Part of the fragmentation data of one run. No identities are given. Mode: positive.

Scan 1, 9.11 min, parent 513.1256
strong (>30%): 191.0400 177.0240 345.0740
medium (5-30%): 513.1282 359.0904
weak (<5%): 224.2596 148.8589

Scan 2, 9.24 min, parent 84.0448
strong (>30%): 84.0449 56.0502

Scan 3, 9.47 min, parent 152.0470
strong (>30%): 152.0471 58.0659
medium (5-30%): 59.0737
weak (<5%): 135.0643 139.1188

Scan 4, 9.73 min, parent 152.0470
strong (>30%): 152.0471 58.0658
medium (5-30%): 59.0736
weak (<5%): 92.0471 124.0754

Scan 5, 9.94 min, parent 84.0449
strong (>30%): 84.0449 56.0502
weak (<5%): 72.0675

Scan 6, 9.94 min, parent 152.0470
strong (>30%): 152.0471 58.0659
medium (5-30%): 59.0736
weak (<5%): 60.0479

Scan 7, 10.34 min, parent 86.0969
strong (>30%): 86.0968
medium (5-30%): 69.0705
weak (<5%): 58.0660 60.0659 52.9579

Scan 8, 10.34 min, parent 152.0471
strong (>30%): 152.0471 58.0658 59.0736
weak (<5%): 134.0596

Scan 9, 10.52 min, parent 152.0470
strong (>30%): 152.0471 58.0658
medium (5-30%): 59.0736
weak (<5%): 134.0600

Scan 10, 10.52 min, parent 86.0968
strong (>30%): 86.0969
medium (5-30%): 69.0705
weak (<5%): 69.0341

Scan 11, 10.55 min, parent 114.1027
strong (>30%): 71.0610 114.1022
medium (5-30%): 91.0576
weak (<5%): 96.0813 89.1061 104.9244

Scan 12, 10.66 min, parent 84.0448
strong (>30%): 84.0448
medium (5-30%): 56.0502
weak (<5%): 78.0840

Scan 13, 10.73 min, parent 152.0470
strong (>30%): 152.0470 58.0658
medium (5-30%): 59.0736 74.0241
weak (<5%): 124.0761

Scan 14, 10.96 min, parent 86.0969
strong (>30%): 86.0968
medium (5-30%): 69.0704
weak (<5%): 69.0340

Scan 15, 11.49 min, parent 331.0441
strong (>30%): 331.0443 287.0544 225.0542 243.0648 56.9655
medium (5-30%): 269.0444 305.0654 199.0750 181.0645 164.0225 125.1078 201.0546 261.0753 142.0170
weak (<5%): 144.0330 146.0128 217.0860 172.0270 212.2203 213.0537 109.9913 72.9600 231.0640 128.0018 251.0340 82.0654 266.0817 279.0295

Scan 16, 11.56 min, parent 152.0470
strong (>30%): 152.0471 58.0658
medium (5-30%): 59.0736
weak (<5%): 135.0551 112.1188

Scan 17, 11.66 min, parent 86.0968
strong (>30%): 86.0969
medium (5-30%): 69.0705
weak (<5%): 75.8981

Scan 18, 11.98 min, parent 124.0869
strong (>30%): 124.0871 119.0189
medium (5-30%): 83.0611 101.0091
weak (<5%): 62.0635 66.0306

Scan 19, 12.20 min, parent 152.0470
strong (>30%): 152.0470 58.0658
medium (5-30%): 59.0736
weak (<5%): 114.0140

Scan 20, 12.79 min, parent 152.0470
strong (>30%): 152.0471 58.0658 59.0736

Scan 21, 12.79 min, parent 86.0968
strong (>30%): 86.0969
medium (5-30%): 69.0705
weak (<5%): 69.0340 58.0656

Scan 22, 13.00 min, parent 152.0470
strong (>30%): 152.0471 58.0658 59.0736
weak (<5%): 124.0760

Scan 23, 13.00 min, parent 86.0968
strong (>30%): 86.0968
medium (5-30%): 69.0703
weak (<5%): 58.0655

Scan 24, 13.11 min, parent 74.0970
strong (>30%): 74.0970
medium (5-30%): 56.0502
weak (<5%): 57.0454 57.0340 57.0536

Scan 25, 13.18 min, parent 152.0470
strong (>30%): 152.0471 58.0658 59.0736
weak (<5%): 54.8948

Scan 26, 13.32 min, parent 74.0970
strong (>30%): 74.0970
medium (5-30%): 56.0503
weak (<5%): 57.0455 57.0344 57.0533

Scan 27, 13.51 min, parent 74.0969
strong (>30%): 74.0969
medium (5-30%): 56.0502
weak (<5%): 57.0535 57.0342 57.0453 60.0962 63.3455

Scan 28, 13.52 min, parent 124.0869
strong (>30%): 124.0868 119.0189
medium (5-30%): 83.0608 101.0085
weak (<5%): 107.0607

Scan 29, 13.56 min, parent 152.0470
strong (>30%): 152.0471 58.0658
medium (5-30%): 59.0736
weak (<5%): 134.0596

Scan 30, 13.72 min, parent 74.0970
strong (>30%): 74.0970
medium (5-30%): 56.0502
weak (<5%): 57.0341 57.0452

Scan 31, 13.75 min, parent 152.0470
strong (>30%): 152.0471 58.0658
medium (5-30%): 59.0736
weak (<5%): 135.0669 124.0754

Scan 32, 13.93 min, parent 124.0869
strong (>30%): 124.0867 119.0190
medium (5-30%): 83.0606 101.0087
weak (<5%): 107.0605

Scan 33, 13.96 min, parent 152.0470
strong (>30%): 152.0470 58.0658
medium (5-30%): 59.0736
weak (<5%): 72.0199

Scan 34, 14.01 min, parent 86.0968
strong (>30%): 86.0968
medium (5-30%): 69.0705
weak (<5%): 58.0659 55.9998

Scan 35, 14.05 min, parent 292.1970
strong (>30%): 118.0863 175.1192
weak (<5%): 92.8801 78.0551

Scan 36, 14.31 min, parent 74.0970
strong (>30%): 74.0970
medium (5-30%): 56.0502
weak (<5%): 57.0342 57.0454 57.0535

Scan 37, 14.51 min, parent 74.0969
strong (>30%): 74.0970
medium (5-30%): 56.0502
weak (<5%): 57.0342 57.0453 57.8266 57.0535

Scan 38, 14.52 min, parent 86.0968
strong (>30%): 86.0969
medium (5-30%): 69.0705
weak (<5%): 69.0343 72.9202

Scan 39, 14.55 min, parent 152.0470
strong (>30%): 152.0470 58.0658 59.0736
weak (<5%): 135.0660 134.0609

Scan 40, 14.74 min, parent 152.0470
strong (>30%): 152.0471 58.0658 59.0736
weak (<5%): 110.0601 124.0756

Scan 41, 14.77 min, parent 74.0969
strong (>30%): 74.0970
medium (5-30%): 56.0501
weak (<5%): 57.0454 57.0341 62.0363

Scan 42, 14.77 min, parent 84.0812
strong (>30%): 84.0812
medium (5-30%): 56.0502
weak (<5%): 55.0551 79.9367

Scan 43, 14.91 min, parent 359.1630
strong (>30%): 191.0764
medium (5-30%): 359.1647
weak (<5%): 211.0202

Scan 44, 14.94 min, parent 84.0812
strong (>30%): 84.0812
medium (5-30%): 56.0501
weak (<5%): 67.0549 55.0550 82.0656

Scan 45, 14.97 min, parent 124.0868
strong (>30%): 124.0867 119.0191
medium (5-30%): 101.0083 83.0608
weak (<5%): 84.9742 50.0330

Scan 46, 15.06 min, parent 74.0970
strong (>30%): 74.0970
medium (5-30%): 56.0502
weak (<5%): 57.0455 57.0340 60.4721 70.1654 53.7268 65.5021

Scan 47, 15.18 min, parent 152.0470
strong (>30%): 152.0471 58.0658
medium (5-30%): 59.0736
weak (<5%): 134.0596

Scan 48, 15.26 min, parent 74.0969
strong (>30%): 74.0970
medium (5-30%): 56.0502
weak (<5%): 57.0341 57.0454 57.0535 64.8864 67.1265 51.3738

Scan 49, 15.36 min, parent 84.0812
strong (>30%): 84.0812 56.0502

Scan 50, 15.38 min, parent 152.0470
strong (>30%): 152.0471 58.0658 59.0736
weak (<5%): 143.1223 124.0756

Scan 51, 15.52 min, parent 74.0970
strong (>30%): 74.0970
medium (5-30%): 56.0501
weak (<5%): 57.0341 57.0536 57.0452

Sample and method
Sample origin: Homo sapiens
MS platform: Q-Exactive HF
Study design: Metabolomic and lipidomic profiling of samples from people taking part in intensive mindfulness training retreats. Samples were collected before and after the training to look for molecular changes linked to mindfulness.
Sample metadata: time: after training; treatment: after mindfulness training
Data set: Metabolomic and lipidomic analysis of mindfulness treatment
